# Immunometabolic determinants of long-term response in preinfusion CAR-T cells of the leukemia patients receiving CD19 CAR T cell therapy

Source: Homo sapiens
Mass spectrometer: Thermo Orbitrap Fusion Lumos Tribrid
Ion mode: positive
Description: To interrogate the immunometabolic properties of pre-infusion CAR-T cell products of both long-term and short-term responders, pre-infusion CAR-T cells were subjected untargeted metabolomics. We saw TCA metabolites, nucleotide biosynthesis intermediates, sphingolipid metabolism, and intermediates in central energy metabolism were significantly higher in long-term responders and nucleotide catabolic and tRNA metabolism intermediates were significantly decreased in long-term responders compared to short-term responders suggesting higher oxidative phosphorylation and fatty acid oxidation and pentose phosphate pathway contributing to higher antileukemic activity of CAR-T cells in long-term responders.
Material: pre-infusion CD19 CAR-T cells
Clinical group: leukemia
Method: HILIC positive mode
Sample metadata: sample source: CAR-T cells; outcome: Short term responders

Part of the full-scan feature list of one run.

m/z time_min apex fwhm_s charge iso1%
616.478 0.80 4.2e5 6 1 48
630.494 0.80 2.9e5 5 1 37
169.170 0.80 1.1e5 11 - -
565.248 0.81 1.6e5 5 - -
613.184 0.82 1.1e5 5 - -
710.394 0.83 8.6e5 5 1 42
536.165 0.83 8.2e5 8 - -
581.243 0.83 7.4e5 4 1 35
70.811 0.83 7.3e5 3 - -
610.184 0.83 6.7e5 8 - -
695.358 0.83 6.4e5 5 1 37
124.052 0.83 4.7e5 9 - -
70.813 0.83 3.7e5 3 - -
72.703 0.83 3.3e5 3 - -
628.195 0.83 2.8e5 4 1 62
70.923 0.83 2.1e5 4 - -
121.028 0.83 2.1e5 4 - -
702.213 0.83 1.9e5 5 1 65
653.441 0.83 1.8e5 8 - -
72.704 0.83 1.5e5 3 - -
682.363 0.83 1.3e5 5 - -
70.924 0.83 1.1e5 2 - -
371.101 0.84 6.1e5 5 1 40
178.285 0.84 4.7e5 3 - -
560.243 0.84 3.0e5 4 1 49
420.332 0.84 2.9e5 4 - -
445.120 0.84 2.3e5 3 - -
223.064 0.84 2.0e5 5 - -
554.176 0.84 2.0e5 3 - -
248.059 0.84 1.7e5 4 - -
167.034 0.84 1.6e5 4 - -
175.016 0.84 1.3e5 2 - -
590.426 0.85 4.8e5 3 1 37
355.070 0.85 4.5e5 5 1 25
611.185 0.85 4.4e5 7 - -
589.327 0.85 4.0e5 4 1 54
670.468 0.85 2.7e5 6 1 43
604.363 0.85 1.8e5 2 - -
171.138 0.85 1.6e5 6 - -
790.530 0.85 1.5e5 3 - -
573.400 0.85 1.4e5 3 - -
297.083 0.85 1.3e5 4 - -
663.453 0.86 9.4e5 7 1 46
522.306 0.86 4.0e5 3 - -
776.515 0.86 3.8e5 4 1 39
340.358 0.86 2.1e5 4 - -
579.167 0.86 2.1e5 4 - -
577.519 0.86 1.9e5 5 - -
505.280 0.86 1.7e5 4 - -
659.287 0.86 1.6e5 4 - -
680.480 0.86 1.6e5 5 - -
700.373 0.86 1.3e5 3 - -
429.248 0.87 4.4e5 3 - -
559.384 0.87 4.0e5 3 1 34
472.340 0.87 3.7e5 3 - -
359.279 0.87 2.2e5 2 - -
354.285 0.87 1.6e5 2 - -
230.004 0.87 1.3e5 4 - -
581.365 0.87 1.2e5 3 - -
165.983 0.87 1.1e5 4 - -
98.984 0.88 5.7e5 3 - -
341.269 0.88 5.5e5 4 - -
525.180 0.88 5.1e5 3 1 35
542.207 0.88 4.4e5 3 - -
674.462 0.88 4.3e5 3 1 44
683.347 0.88 3.9e5 3 - -
446.275 0.88 3.9e5 3 - -
279.159 0.88 3.6e5 6 - -
299.162 0.88 3.5e5 2 - -
538.164 0.88 3.0e5 9 - -
407.279 0.88 2.5e5 3 - -
632.364 0.88 2.4e5 3 - -
545.368 0.88 2.4e5 3 - -
323.185 0.88 2.2e5 5 - -
215.128 0.88 1.9e5 4 - -
541.374 0.88 1.4e5 3 - -
429.373 0.88 1.4e5 4 - -
720.301 0.88 1.4e5 3 - -
378.212 0.88 1.3e5 7 - -
341.196 0.88 9.8e4 3 - -
532.411 0.88 9.6e5 5 - -
369.183 0.88 7.6e5 3 1 33
385.347 0.88 5.1e5 4 1 40
690.457 0.88 5.1e5 3 1 51
383.331 0.88 4.9e5 4 1 26
612.184 0.88 4.1e5 7 - -
345.263 0.88 3.9e5 2 - -
386.209 0.88 3.7e5 3 - -
313.120 0.88 3.5e5 3 - -
706.452 0.88 3.3e5 3 - -
408.293 0.88 2.8e5 3 - -
327.078 0.88 2.7e5 3 - -
321.243 0.88 2.3e5 2 - -
339.289 0.88 2.3e5 6 - -
237.185 0.88 2.1e5 7 - -
284.295 0.88 1.9e5 5 - -
309.206 0.88 1.8e5 7 - -
197.117 0.88 1.7e5 7 - -
270.279 0.88 1.6e5 3 - -
253.180 0.88 1.5e5 7 - -
362.217 0.88 1.5e5 9 - -
207.138 0.88 1.5e5 6 - -
295.190 0.88 1.5e5 7 - -
249.149 0.88 1.3e5 6 - -
265.143 0.88 1.3e5 3 - -
251.128 0.88 1.2e5 8 - -
429.089 0.88 1.1e5 4 - -
221.117 0.88 1.1e5 6 - -
295.227 0.88 1.0e5 5 - -
244.191 0.89 9.4e5 4 - -
321.315 0.89 7.9e5 3 1 29
401.217 0.89 5.1e5 3 - -
259.169 0.89 5.0e5 5 - -
74.098 0.89 3.1e5 11 - -
723.540 0.89 3.1e5 3 2 108
366.373 0.89 2.6e5 4 - -
163.148 0.89 2.6e5 6 - -
548.327 0.89 2.6e5 2 - -
140.107 0.89 2.5e5 4 - -
81.070 0.89 2.5e5 11 - -
753.062 0.89 2.5e5 2 - -
255.196 0.89 2.1e5 7 - -
149.096 0.89 1.8e5 4 - -
223.133 0.89 1.8e5 5 - -
182.165 0.89 1.6e5 8 - -
303.232 0.89 1.6e5 6 - -
235.169 0.89 1.6e5 5 - -
200.201 0.89 1.6e5 5 - -
122.081 0.89 1.4e5 6 - -
223.169 0.89 1.4e5 7 - -
251.164 0.89 1.4e5 5 - -
139.050 0.89 1.3e5 4 - -
127.075 0.89 1.3e5 8 - -
288.181 0.89 1.2e5 3 - -
131.085 0.89 1.2e5 5 - -
360.202 0.89 1.1e5 3 - -
169.122 0.89 1.1e5 9 - -
205.122 0.89 1.1e5 7 - -
93.070 0.89 1.0e5 5 - -
310.311 0.90 9.6e5 3 1 19
369.351 0.90 9.4e5 6 1 38
209.154 0.90 8.5e5 3 - -
665.499 0.90 7.9e5 2 2 62
607.458 0.90 6.7e5 3 2 63
198.185 0.90 5.4e5 6 - -
208.170 0.90 5.1e5 3 - -
694.520 0.90 5.0e5 2 2 71
636.980 0.90 4.6e5 3 2 46
191.143 0.90 4.6e5 3 - -
350.327 0.90 4.5e5 3 - -
376.259 0.90 4.4e5 2 - -
173.132 0.90 3.3e5 3 - -
333.300 0.90 3.2e5 3 - -
165.113 0.90 3.1e5 8 - -
282.279 0.90 2.4e5 4 - -
518.493 0.90 2.2e5 2 - -
312.326 0.90 1.7e5 4 - -
469.390 0.90 1.5e5 5 - -
254.212 0.90 1.3e5 3 - -
316.176 0.90 1.3e5 4 - -
283.190 0.90 1.2e5 3 - -
578.437 0.91 7.0e5 2 2 63
394.353 0.91 6.4e5 3 - -
549.416 0.91 5.2e5 2 2 42
377.326 0.91 3.0e5 4 - -
225.148 0.91 2.4e5 7 - -
212.201 0.91 2.2e5 6 - -
305.269 0.91 2.2e5 3 - -
736.448 0.91 1.6e5 3 - -
319.284 0.91 1.5e5 3 - -
363.311 0.91 1.2e5 4 - -
293.211 0.91 9.4e4 4 - -
335.295 0.92 8.5e5 6 1 24
528.275 0.92 4.7e5 3 1 44
308.280 0.92 2.5e5 2 - -
509.280 0.92 2.2e5 5 - -
219.138 0.92 1.1e5 4 - -
274.084 0.93 4.0e5 4 - -
366.321 0.93 3.9e5 3 - -
349.295 0.93 3.6e5 3 - -
376.342 0.93 3.0e5 5 - -
400.306 0.93 2.1e5 6 - -
74.099 0.93 1.9e5 6 - -
227.212 0.93 1.5e5 6 - -
438.379 0.94 9.6e5 4 1 21
242.212 0.94 8.1e5 4 - -
202.109 0.94 7.3e5 6 - -
359.316 0.94 7.0e5 3 - -
125.071 0.94 6.8e5 3 - -
112.087 0.94 6.2e5 5 - -
257.057 0.94 5.6e5 5 - -
151.098 0.94 5.1e5 3 - -
324.290 0.94 5.1e5 5 1 30
126.103 0.94 4.9e5 3 - -
149.082 0.94 4.8e5 3 - -
536.343 0.94 3.9e5 3 - -
335.279 0.94 3.8e5 3 - -
383.316 0.94 3.7e5 3 - -
112.050 0.94 3.2e5 6 - -
138.066 0.94 3.0e5 6 - -
167.093 0.94 3.0e5 8 - -
100.063 0.94 3.0e5 4 - -
135.117 0.94 2.9e5 9 - -
217.120 0.94 2.7e5 5 - -
192.124 0.94 2.5e5 3 - -
128.082 0.94 2.0e5 2 - -
380.334 0.94 1.5e5 5 - -
159.117 0.94 1.2e5 4 - -
500.244 0.95 7.7e5 4 1 33
376.306 0.95 7.5e5 3 1 28
410.348 0.95 6.7e5 5 1 32
214.180 0.95 5.7e5 3 - -
628.184 0.95 5.1e5 3 - -
417.336 0.95 5.0e5 5 - -
326.306 0.95 4.8e5 5 - -
372.311 0.95 4.1e5 3 - -
283.167 0.95 4.0e5 5 - -
138.103 0.95 3.8e5 8 - -
334.311 0.95 3.7e5 4 - -
101.035 0.95 3.5e5 8 - -
348.311 0.95 3.4e5 4 - -
96.056 0.95 3.2e5 7 - -
296.258 0.95 3.0e5 4 - -
321.263 0.95 3.0e5 4 - -
424.363 0.95 2.9e5 3 - -
444.332 0.95 2.8e5 3 - -
76.039 0.95 2.6e5 4 - -
393.321 0.95 2.4e5 3 - -
338.290 0.95 2.4e5 3 - -
328.321 0.95 2.3e5 3 - -
496.421 0.95 2.1e5 3 - -
280.264 0.95 2.1e5 7 - -
181.086 0.95 1.8e5 7 - -
452.394 0.95 1.7e5 3 - -
255.159 0.95 1.7e5 7 - -
241.144 0.95 1.7e5 8 - -
158.092 0.95 1.5e5 3 - -
149.132 0.95 1.4e5 7 - -
253.253 0.96 7.0e5 3 - -
353.269 0.96 3.4e5 5 - -
481.249 0.96 3.1e5 5 - -
179.107 0.96 2.9e5 10 - -
379.305 0.96 2.6e5 3 - -
159.080 0.96 1.8e5 4 - -
147.117 0.96 1.2e5 5 - -
395.277 0.97 8.6e5 3 - -
382.316 0.97 8.4e5 3 - -
522.328 0.97 7.9e5 3 - -
308.295 0.97 7.3e5 3 - -
225.196 0.97 4.2e5 4 - -
263.237 0.97 4.1e5 4 - -
348.290 0.97 4.1e5 5 - -
399.326 0.97 3.9e5 5 - -
398.341 0.97 3.6e5 4 - -
371.335 0.97 3.3e5 4 - -
318.191 0.97 3.0e5 8 - -
365.289 0.97 2.8e5 2 - -
396.347 0.97 2.8e5 8 - -
272.222 0.97 2.7e5 4 - -
333.279 0.97 2.2e5 6 - -
256.227 0.97 2.2e5 4 - -
79.042 0.97 2.0e5 9 - -
464.358 0.98 8.6e5 2 - -
370.332 0.98 8.0e5 5 - -
97.065 0.98 7.4e5 11 - -
454.374 0.98 6.6e5 4 - -
368.316 0.98 6.6e5 7 1 38
133.065 0.98 6.2e5 4 - -
362.290 0.98 6.2e5 3 - -
350.305 0.98 6.1e5 5 - -
95.085 0.98 6.0e5 10 - -
109.101 0.98 4.5e5 11 - -
111.080 0.98 3.9e5 10 - -
137.096 0.98 3.9e5 11 - -
115.054 0.98 3.8e5 4 - -
103.802 0.98 3.7e5 3 - -
103.054 0.98 3.7e5 3 - -
345.263 0.98 3.7e5 4 - -
117.070 0.98 3.5e5 4 - -
263.128 0.98 3.4e5 3 - -
274.165 0.98 3.4e5 5 - -
132.081 0.98 3.2e5 3 - -
104.062 0.98 3.2e5 3 - -
106.065 0.98 3.1e5 5 - -
366.300 0.98 3.1e5 5 - -
99.044 0.98 3.0e5 9 - -
279.123 0.98 3.0e5 4 - -
384.311 0.98 2.8e5 3 - -
111.044 0.98 2.7e5 5 - -
320.207 0.98 2.6e5 5 - -
103.804 0.98 2.4e5 4 - -
167.986 0.98 2.3e5 9 - -
180.102 0.98 2.3e5 2 - -
166.086 0.98 2.2e5 6 - -
181.122 0.98 2.0e5 11 - -
83.049 0.98 2.0e5 9 - -
275.095 0.98 1.8e5 7 - -
271.154 0.98 1.8e5 10 - -
129.055 0.98 1.8e5 4 - -
149.096 0.98 1.6e5 5 - -
285.170 0.98 1.6e5 9 - -
248.097 0.98 1.4e5 8 - -
103.075 0.99 8.9e5 3 - -
440.358 0.99 8.8e5 4 1 21
526.431 0.99 6.2e5 4 1 48
514.280 0.99 5.6e5 2 - -
183.102 0.99 3.7e5 11 - -
211.169 0.99 2.8e5 6 - -
502.280 0.99 2.4e5 2 - -
397.963 0.99 2.2e5 10 - -
340.284 0.99 1.8e5 8 - -
269.138 0.99 1.6e5 7 - -
197.128 0.99 1.5e5 11 - -
267.123 1.00 8.8e5 2 - -
357.300 1.00 6.7e5 4 - -
426.343 1.00 6.4e5 2 - -
369.263 1.00 5.9e5 3 - -
121.065 1.00 5.5e5 2 - -
453.167 1.00 4.7e5 2 - -
392.228 1.00 2.9e5 6 - -
512.416 1.00 2.7e5 5 - -
253.143 1.00 1.9e5 8 - -
325.201 1.00 1.8e5 10 - -
436.254 1.00 1.1e5 8 - -
171.149 1.01 8.8e5 3 - -
498.400 1.01 6.0e5 3 - -
372.347 1.01 4.5e5 4 - -
295.227 1.01 4.5e5 3 - -
207.159 1.01 4.0e5 3 - -
147.102 1.01 3.9e5 2 - -
153.091 1.01 3.1e5 12 - -
165.091 1.01 2.8e5 10 - -
195.138 1.01 2.8e5 12 - -
267.159 1.01 2.3e5 11 - -
279.232 1.01 2.3e5 5 - -
193.159 1.01 2.0e5 9 - -
237.149 1.01 1.9e5 10 - -
177.127 1.01 1.8e5 6 - -
227.128 1.01 1.7e5 10 - -
528.411 1.02 1.0e6 2 - -
422.348 1.02 9.4e5 2 - -
470.369 1.02 8.4e5 2 - -
570.457 1.02 8.3e5 2 - -
385.274 1.02 7.5e5 2 - -
212.164 1.02 6.5e5 6 - -
542.426 1.02 6.4e5 2 - -
267.180 1.02 5.9e5 2 - -
371.279 1.02 5.8e5 2 - -
336.202 1.02 5.5e5 2 - -
297.134 1.02 4.7e5 4 - -
290.160 1.02 4.1e5 2 - -
169.086 1.02 4.0e5 11 - -
139.075 1.02 3.9e5 6 - -
363.290 1.02 3.8e5 5 - -
109.065 1.02 3.7e5 8 - -
230.175 1.02 3.4e5 5 - -
386.327 1.02 3.3e5 5 - -
200.165 1.02 3.3e5 4 - -
163.133 1.02 3.3e5 8 - -
125.060 1.02 3.1e5 4 - -
283.154 1.02 2.5e5 10 - -
141.091 1.02 2.4e5 11 - -
224.164 1.02 2.1e5 5 - -
225.112 1.02 2.1e5 9 - -
798.598 1.03 9.7e5 3 1 46
84.511 1.03 8.8e5 3 - -
87.400 1.03 8.4e5 3 - -
720.553 1.03 6.9e5 3 1 43
742.574 1.03 6.6e5 2 - -
794.567 1.03 6.5e5 3 1 37
716.558 1.03 5.9e5 3 1 52
87.176 1.03 5.6e5 3 - -
87.401 1.03 5.2e5 3 - -
772.621 1.03 4.8e5 3 1 60
790.572 1.03 4.3e5 2 - -
86.952 1.03 4.1e5 3 - -
87.511 1.03 3.8e5 3 - -
87.177 1.03 3.7e5 2 - -
84.287 1.03 3.6e5 3 - -
89.842 1.03 3.5e5 2 - -
81.394 1.03 3.5e5 2 - -
603.534 1.03 3.4e5 3 - -
722.510 1.03 3.1e5 2 - -
692.558 1.03 3.1e5 4 - -
764.557 1.03 2.7e5 2 - -
337.274 1.03 2.6e5 3 - -
89.844 1.03 2.5e5 2 - -
716.523 1.03 2.3e5 3 - -
90.068 1.03 2.3e5 2 - -
789.550 1.03 2.2e5 2 - -
87.513 1.03 1.9e5 3 - -
690.504 1.03 1.8e5 3 - -
196.004 1.04 1.0e6 3 - -
332.331 1.04 9.4e5 3 - -
678.470 1.04 8.5e5 4 - -
752.557 1.04 8.5e5 3 - -
770.566 1.04 7.9e5 3 - -
792.552 1.04 7.6e5 3 - -
754.537 1.04 7.4e5 3 1 49
199.999 1.04 7.1e5 5 - -
